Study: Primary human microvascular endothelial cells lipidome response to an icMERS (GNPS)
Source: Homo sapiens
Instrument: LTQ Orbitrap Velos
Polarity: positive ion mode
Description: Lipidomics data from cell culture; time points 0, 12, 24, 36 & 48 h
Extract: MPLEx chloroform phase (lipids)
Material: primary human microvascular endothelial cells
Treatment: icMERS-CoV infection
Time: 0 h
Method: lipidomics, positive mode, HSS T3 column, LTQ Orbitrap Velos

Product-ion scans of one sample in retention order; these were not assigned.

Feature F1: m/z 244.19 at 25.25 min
95.085:6,97.101:16,107.085:6,111.080:6,121.101:11,163.148:85,181.158:100,198.185:17,227.164:59,244.190:21

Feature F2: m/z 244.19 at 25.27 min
163.158:4,198.205:10,209.236:2,216.201:10,226.280:5,227.181:100

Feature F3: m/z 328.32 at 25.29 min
95.085:3,97.100:2,109.101:2,111.116:2,267.267:9,268.299:5,282.315:8,310.309:24,311.293:22,328.320:100

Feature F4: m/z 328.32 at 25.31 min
254.299:4,267.241:13,272.286:3,275.345:2,282.283:11,283.242:1,298.332:2,300.333:4,310.352:100,311.327:93

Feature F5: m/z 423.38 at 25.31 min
95.085:13,109.101:34,111.116:9,123.116:24,137.132:14,151.148:26,163.148:10,191.179:9,387.361:20,405.371:100

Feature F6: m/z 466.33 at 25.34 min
155.010:3,294.314:100,312.325:35,392.291:11,448.317:14,466.330:10

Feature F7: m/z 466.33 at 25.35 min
312.382:28,392.424:1,421.500:1,423.324:3,448.332:100,449.359:17,457.812:3

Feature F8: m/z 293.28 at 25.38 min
111.152:10,123.153:15,137.116:10,149.159:9,151.177:10,167.114:39,177.158:9,191.175:35,235.282:11,275.272:100

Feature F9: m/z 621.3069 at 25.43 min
415.280:2,508.444:2,565.315:100,566.306:20,603.538:3,612.240:5

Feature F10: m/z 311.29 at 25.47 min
97.079:11,109.106:11,123.085:13,151.142:14,165.196:9,167.170:10,177.140:8,191.188:22,275.243:52,293.234:100

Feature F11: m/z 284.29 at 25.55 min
157.202:4,200.246:5,213.270:5,214.212:8,247.226:6,248.285:30,266.274:100,267.275:97,267.884:5

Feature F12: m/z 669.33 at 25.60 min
181.025:3,245.092:2,301.156:4,313.119:4,340.005:2,369.181:44,501.141:2,557.204:21,613.266:100,669.328:67

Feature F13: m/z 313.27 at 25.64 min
95.127:13,97.105:10,123.118:13,200.236:6,239.231:45,257.270:62,267.275:10,277.346:13,281.287:15,295.310:100

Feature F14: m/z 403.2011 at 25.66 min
149.125:6,217.133:12,291.118:7,329.208:13,347.102:100,348.074:8,357.308:8,367.334:9,385.264:97,386.215:7

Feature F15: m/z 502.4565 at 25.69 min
140.096:7,251.225:3,363.318:47,364.255:1,389.397:9,390.361:100,391.473:3,484.469:2,485.372:3

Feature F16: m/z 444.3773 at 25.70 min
223.249:33,224.253:23,345.326:33,387.303:20,388.353:45,389.423:28,399.463:20,426.392:100,427.392:100,435.843:21

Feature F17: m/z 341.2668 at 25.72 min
116.937:16,229.211:23,267.218:20,281.284:36,282.164:10,285.242:31,299.249:41,313.357:24,323.320:100,324.349:13

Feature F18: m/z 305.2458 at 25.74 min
109.101:10,135.080:47,147.080:9,149.096:15,151.075:51,161.096:12,165.091:46,175.111:65,203.143:13,305.246:100

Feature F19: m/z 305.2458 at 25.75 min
135.047:37,149.085:24,151.100:21,163.141:14,165.126:39,175.144:100,177.144:18,203.124:21,217.251:11,287.232:89

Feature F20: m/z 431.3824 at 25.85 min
163.156:13,173.140:26,191.182:10,209.206:11,226.285:9,228.291:31,244.114:100,311.306:40,312.329:69,413.379:36

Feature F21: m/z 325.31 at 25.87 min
95.085:17,97.101:10,109.101:21,111.116:10,123.116:16,137.132:11,149.132:8,151.148:7,307.299:9,325.308:100

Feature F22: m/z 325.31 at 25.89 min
109.073:7,111.119:7,125.122:7,137.127:10,149.118:8,165.141:7,191.168:8,283.337:8,289.290:28,307.330:100

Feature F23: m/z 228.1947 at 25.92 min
95.085:55,97.101:22,109.101:51,133.101:20,151.148:14,175.147:100,193.158:57,210.184:56,211.169:27,228.195:52

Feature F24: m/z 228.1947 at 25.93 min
97.118:3,109.102:3,115.112:2,129.154:1,135.159:1,155.105:1,175.172:38,193.211:92,210.252:14,211.200:100

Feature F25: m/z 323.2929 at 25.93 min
95.085:49,109.101:77,113.059:100,123.116:78,137.096:39,137.132:67,151.148:58,155.106:42,305.283:48,323.293:100

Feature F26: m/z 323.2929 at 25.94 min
183.190:13,197.195:18,211.207:16,225.234:18,239.196:24,249.273:15,253.244:14,277.317:38,287.336:15,305.295:100

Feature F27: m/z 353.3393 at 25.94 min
95.085:55,97.101:48,109.101:100,111.116:52,123.116:93,137.132:50,149.132:33,151.148:64,165.163:24,191.179:26

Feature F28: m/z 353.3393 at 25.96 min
109.142:14,123.120:17,151.167:26,165.206:15,191.213:16,193.187:15,293.366:10,309.294:13,317.349:33,335.345:100

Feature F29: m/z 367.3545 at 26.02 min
95.085:41,97.101:41,109.101:69,111.116:43,121.101:18,123.116:100,137.132:45,149.132:18,151.148:34,165.163:23

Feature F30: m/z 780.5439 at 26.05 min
171.121:35,227.168:100,431.257:5,487.296:4,745.623:2,750.638:3,758.289:3,762.687:8,763.522:54,772.037:3

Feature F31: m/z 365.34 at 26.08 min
95.085:44,97.101:20,109.101:72,111.116:18,121.101:20,123.116:100,137.132:35,151.148:29,307.298:27,323.329:26

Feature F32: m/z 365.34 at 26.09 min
109.136:10,123.131:17,137.152:5,151.154:8,191.171:6,253.279:5,307.283:22,309.269:6,329.303:13,347.312:100

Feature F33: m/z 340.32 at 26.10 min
95.085:14,97.101:13,111.116:14,270.279:12,281.282:16,295.299:24,298.309:100,309.275:16,312.325:72,322.309:98

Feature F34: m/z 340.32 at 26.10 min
123.147:2,228.189:3,265.309:5,280.340:6,281.343:5,283.325:3,313.252:3,322.372:100,323.334:15,325.024:2

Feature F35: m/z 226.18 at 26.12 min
95.085:7,107.085:7,163.148:13,173.132:29,180.174:10,191.143:11,198.185:6,208.169:23,209.153:21,226.180:100

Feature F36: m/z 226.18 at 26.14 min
131.041:1,147.157:1,163.150:3,173.168:38,191.148:33,198.200:2,208.187:100,209.113:55

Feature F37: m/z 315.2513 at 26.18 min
56.988:14,99.132:46,101.046:72,149.126:4,199.054:100,217.145:18,231.178:4,259.208:5,297.244:12,298.206:3

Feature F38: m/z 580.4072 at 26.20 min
376.339:2,440.389:2,478.378:2,496.379:100,497.354:8,524.350:18,525.240:6,562.450:13,563.418:3,571.568:1

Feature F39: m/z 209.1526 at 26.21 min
133.114:3,147.145:3,149.041:35,163.139:11,166.135:4,167.073:21,173.179:45,181.201:3,191.116:100,192.152:8

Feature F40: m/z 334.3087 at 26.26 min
95.085:17,109.101:11,124.112:12,166.158:24,180.174:100,208.169:38,226.179:16,236.200:25,316.299:18,334.309:77

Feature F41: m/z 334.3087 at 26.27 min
166.162:5,180.201:14,192.226:5,194.175:11,208.175:62,236.237:6,246.234:5,248.257:7,316.337:100,317.355:7

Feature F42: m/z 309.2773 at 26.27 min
95.085:13,97.101:7,109.101:16,113.059:7,123.116:14,137.132:18,165.163:7,183.137:13,291.267:16,309.277:100

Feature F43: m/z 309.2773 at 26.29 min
123.116:8,137.128:7,165.181:19,179.188:10,183.172:11,207.220:10,225.226:11,263.281:15,273.296:13,291.310:100

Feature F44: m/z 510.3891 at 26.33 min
104.118:7,384.336:14,426.389:14,447.499:5,449.307:29,475.426:5,492.478:23,493.465:100,501.891:55,502.567:13

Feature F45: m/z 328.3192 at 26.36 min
95.085:9,97.101:6,109.101:7,123.117:4,156.174:4,267.267:8,268.299:4,310.309:44,311.293:79,328.320:100

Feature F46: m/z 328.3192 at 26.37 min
268.314:2,293.368:4,298.274:1,300.298:6,310.349:58,311.348:100

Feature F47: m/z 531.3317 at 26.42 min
123.117:4,140.106:20,265.177:11,309.161:7,377.302:9,404.274:10,419.196:7,419.299:100,473.393:10,475.259:41

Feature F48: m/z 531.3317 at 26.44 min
377.357:5,419.242:100,471.315:5,473.523:13,475.262:81,485.276:10,495.472:9,496.361:6,513.380:54,514.359:10

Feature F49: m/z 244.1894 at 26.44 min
95.085:18,97.101:44,107.085:18,111.080:12,111.116:10,121.101:28,163.148:100,181.158:77,198.184:10,227.163:13

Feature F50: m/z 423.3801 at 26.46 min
95.085:18,97.101:14,109.101:49,111.116:14,123.116:39,137.132:22,151.148:37,163.147:14,387.361:21,405.371:100

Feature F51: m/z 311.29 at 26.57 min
109.150:13,111.058:8,123.072:13,125.119:6,149.173:14,165.183:9,205.206:5,255.234:5,275.284:46,293.221:100

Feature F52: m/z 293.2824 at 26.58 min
95.085:25,97.101:18,109.101:40,121.101:20,123.116:39,125.096:24,149.132:20,167.142:23,191.179:21,293.280:100

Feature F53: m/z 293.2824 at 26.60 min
97.113:10,109.095:10,123.091:16,137.115:10,151.151:9,165.191:12,167.150:31,177.142:10,191.177:31,275.257:100

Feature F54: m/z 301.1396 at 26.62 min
175.187:10,199.150:11,239.274:29,243.094:11,245.219:59,257.222:46,259.295:11,273.011:11,283.260:100,284.337:63

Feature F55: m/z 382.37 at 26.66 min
109.101:2,123.117:1,336.333:2,340.356:16,354.372:100,364.328:2,382.367:100

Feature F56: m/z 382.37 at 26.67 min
321.399:2,323.319:2,326.302:7,336.393:7,340.364:12,346.303:2,355.350:5,364.376:29,365.367:7,382.374:100

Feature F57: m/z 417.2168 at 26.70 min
305.188:4,319.163:4,359.281:3,361.174:100,362.165:4,363.271:8,371.316:2,375.191:6,399.276:15,400.244:4

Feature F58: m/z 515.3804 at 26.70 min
109.101:5,291.078:5,347.139:29,347.289:8,385.191:17,403.202:54,441.254:66,443.388:6,459.264:100,472.281:4

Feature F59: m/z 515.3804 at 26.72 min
403.272:8,441.258:21,457.347:3,459.284:100,469.568:3,473.409:3,480.207:3,497.348:28,498.261:12,507.144:2

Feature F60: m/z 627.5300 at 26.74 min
203.258:2,269.195:6,339.304:10,340.361:3,341.307:100,343.382:2,515.408:2,516.412:5,609.591:9,610.354:48

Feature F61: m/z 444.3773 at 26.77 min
223.222:34,224.150:17,300.350:37,311.299:24,345.297:35,388.295:38,399.332:18,426.440:100,427.330:70,435.766:18

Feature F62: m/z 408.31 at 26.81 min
220.247:14,221.146:60,222.193:14,249.242:27,250.167:65,266.260:42,362.330:37,390.257:100,391.263:36,406.405:20

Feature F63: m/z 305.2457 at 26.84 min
135.080:24,149.096:13,151.075:18,161.096:7,165.090:17,175.111:23,179.106:6,203.142:8,263.046:16,305.246:100

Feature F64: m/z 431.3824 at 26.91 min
173.147:32,209.169:15,228.208:33,244.158:100,245.197:8,312.281:13,343.044:9,375.250:13,413.366:40,431.386:25

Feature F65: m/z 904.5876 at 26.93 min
227.124:24,286.956:54,644.602:27,645.442:54,647.543:25,817.574:54,818.608:25,869.576:41,886.613:100,887.673:78

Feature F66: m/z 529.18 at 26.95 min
155.086:6,340.126:9,455.670:9,471.498:8,473.433:26,483.540:8,487.461:12,510.355:11,511.562:100,512.254:90

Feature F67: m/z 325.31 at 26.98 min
95.085:20,97.100:15,109.101:30,111.116:14,121.101:10,123.116:25,137.132:14,149.132:14,307.298:15,325.307:100

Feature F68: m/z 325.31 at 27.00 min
95.107:7,111.142:10,123.119:14,137.133:13,149.158:7,165.198:6,181.235:7,283.270:11,289.296:29,307.303:100

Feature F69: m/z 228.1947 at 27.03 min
95.085:53,97.101:20,109.101:49,133.101:17,151.148:16,175.147:100,193.158:61,210.185:55,211.169:28,228.195:57

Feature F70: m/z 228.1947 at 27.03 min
95.099:3,97.135:3,115.152:2,129.066:2,147.188:2,151.188:3,175.164:39,193.175:89,210.235:15,211.166:100

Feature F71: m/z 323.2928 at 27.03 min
95.085:49,109.101:71,113.059:88,123.116:72,137.096:34,137.132:67,151.148:50,155.106:35,305.283:44,323.292:100

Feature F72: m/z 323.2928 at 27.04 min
197.180:16,211.171:14,225.182:17,239.205:21,249.254:15,253.244:13,267.227:14,277.276:38,287.278:14,305.295:100

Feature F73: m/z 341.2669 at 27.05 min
117.051:15,229.135:25,267.261:43,281.210:18,285.270:14,299.268:38,305.185:7,313.317:9,323.269:100,324.302:9

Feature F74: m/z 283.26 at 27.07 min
109.139:3,116.119:5,185.092:4,195.179:4,200.223:5,213.243:6,226.205:3,227.212:8,247.259:32,265.249:100

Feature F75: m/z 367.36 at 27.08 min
109.120:13,123.099:22,151.144:19,165.158:14,193.224:13,331.376:30,340.417:21,349.358:100,350.360:17,367.358:16

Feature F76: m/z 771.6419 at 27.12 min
195.165:19,488.395:22,659.615:21,673.654:20,692.677:22,695.542:23,736.389:100,740.049:19,753.688:91,754.631:25

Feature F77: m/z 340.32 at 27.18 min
74.069:5,228.212:6,267.305:5,270.339:6,281.323:6,282.219:5,284.278:10,298.346:40,322.339:100,323.381:22

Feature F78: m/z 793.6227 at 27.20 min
337.183:15,408.381:29,605.775:18,606.643:31,607.706:28,608.706:100,652.547:16,758.532:18,775.580:60,776.578:35

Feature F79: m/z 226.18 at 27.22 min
95.085:8,107.085:7,163.148:15,173.132:31,180.174:11,191.142:13,198.185:6,208.169:24,209.153:24,226.179:100

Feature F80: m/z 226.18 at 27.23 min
128.171:1,149.127:2,163.176:3,173.126:40,190.180:2,191.159:37,198.240:3,208.158:100,209.142:53

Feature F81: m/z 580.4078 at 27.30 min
478.346:2,496.374:100,497.356:11,524.334:10,525.233:5,561.843:1,562.479:8,563.404:3

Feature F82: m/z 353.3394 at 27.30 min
95.085:53,97.101:55,109.101:100,111.116:65,123.116:84,137.132:44,149.132:40,151.148:54,191.179:37,353.340:38

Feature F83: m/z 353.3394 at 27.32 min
123.152:13,137.144:9,165.120:10,191.165:12,193.232:9,233.227:12,279.338:10,317.349:34,326.400:10,335.341:100

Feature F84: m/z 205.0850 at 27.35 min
135.142:73,149.018:100,163.134:9,164.130:2,187.188:15

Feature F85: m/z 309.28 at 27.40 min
95.126:9,97.129:9,123.088:11,151.150:12,165.145:15,207.172:9,225.224:10,263.304:17,273.300:10,291.286:100

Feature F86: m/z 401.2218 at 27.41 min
109.100:1,149.059:1,216.231:1,289.098:10,311.293:39,312.297:9,345.160:65,370.368:1,383.329:1,401.222:100

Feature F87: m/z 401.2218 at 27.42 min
149.182:4,233.195:5,311.362:70,312.337:26,343.371:4,345.219:100,346.284:10,365.380:4,383.326:34,384.282:9

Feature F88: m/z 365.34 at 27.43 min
95.085:29,109.101:80,111.116:25,123.116:100,137.132:33,151.148:35,165.163:22,307.298:54,323.330:45,347.328:38

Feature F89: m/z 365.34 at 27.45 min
109.135:15,123.085:17,151.183:10,165.141:10,205.162:6,297.140:15,307.321:35,329.338:14,347.316:100,365.337:61

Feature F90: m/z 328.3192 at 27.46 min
95.085:8,97.100:4,109.101:6,156.174:4,212.237:4,267.267:6,298.309:6,310.309:32,311.293:62,328.321:100

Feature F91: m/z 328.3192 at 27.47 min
267.305:2,293.285:5,300.356:7,310.363:44,311.333:100

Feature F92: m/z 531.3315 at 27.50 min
109.101:5,140.107:30,265.177:11,377.301:17,404.274:10,419.193:6,419.299:100,446.356:10,473.394:9,475.259:34

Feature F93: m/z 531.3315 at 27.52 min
377.314:6,418.453:4,419.311:100,446.467:10,471.420:4,473.390:12,475.259:52,495.426:5,513.366:48,514.289:15

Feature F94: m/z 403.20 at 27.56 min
217.108:5,291.078:5,329.076:3,345.341:2,346.294:6,347.144:100,348.040:4,357.292:2,367.425:2,385.316:26

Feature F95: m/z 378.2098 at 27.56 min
93.102:60,97.064:63,109.101:90,123.116:71,136.076:77,140.110:57,195.869:78,319.300:92,360.286:94,360.321:100

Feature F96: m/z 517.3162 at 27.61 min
405.478:6,433.391:9,443.293:9,459.436:8,461.379:26,473.533:7,481.473:8,482.392:6,499.445:100,500.431:17

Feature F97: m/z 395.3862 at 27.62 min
95.085:42,97.101:55,109.101:100,111.116:63,123.116:70,137.132:47,149.132:23,151.148:65,165.163:23,191.179:25

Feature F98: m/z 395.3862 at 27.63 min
109.125:69,111.118:28,123.129:52,125.108:35,137.129:41,151.162:73,165.148:48,193.187:58,233.219:29,377.382:100

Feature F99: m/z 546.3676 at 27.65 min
391.444:19,459.269:24,473.359:9,487.498:18,488.509:16,490.384:18,510.359:10,511.439:23,528.431:85,529.417:100

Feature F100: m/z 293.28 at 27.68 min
97.091:12,109.122:11,123.100:13,137.146:8,149.195:8,177.188:9,179.190:7,191.160:29,205.183:7,275.303:100
